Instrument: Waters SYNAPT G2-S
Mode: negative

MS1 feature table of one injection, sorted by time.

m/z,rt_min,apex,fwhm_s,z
257.176,6.74,9.2e2,34,-
412.205,6.74,7.3e2,66,-
248.129,6.74,6.0e2,20,-
489.174,6.74,4.4e2,37,-
341.197,6.74,3.7e2,65,-
323.150,6.80,1.8e3,17,-
451.195,6.80,1.4e3,20,-
499.177,6.80,1.2e3,37,-
447.224,6.80,9.5e2,16,-
393.155,6.80,7.9e2,32,-
588.212,6.80,6.7e2,16,-
295.118,6.80,4.0e2,29,-
328.860,6.80,3.9e2,102,-
294.111,6.86,1.6e3,20,-
358.168,6.86,1.4e3,20,-
380.179,6.86,1.2e3,46,-
437.181,6.86,8.0e2,37,-
541.028,6.86,7.4e2,54,-
343.048,6.86,7.0e2,29,-
269.176,6.94,1.8e3,20,-
193.089,6.94,1.3e3,20,-
353.032,6.94,1.1e3,17,-
449.183,6.94,1.1e3,25,-
351.216,6.94,1.0e3,32,-
283.155,6.94,1.0e3,37,-
497.236,6.94,7.1e2,25,-
501.070,6.94,5.9e2,29,-
295.135,6.94,4.4e2,57,-
368.153,6.94,3.2e2,33,-
349.200,7.00,1.6e3,32,-
130.966,7.00,1.1e3,69,-
499.215,7.00,1.0e3,49,-
427.234,7.00,8.3e2,29,-
313.062,7.00,6.5e2,17,-
236.097,7.00,5.9e2,17,-
425.218,7.00,4.8e2,37,-
369.227,7.00,4.0e2,20,-
152.917,7.00,3.3e2,57,-
285.171,7.08,1.8e3,36,-
313.111,7.08,1.2e3,17,-
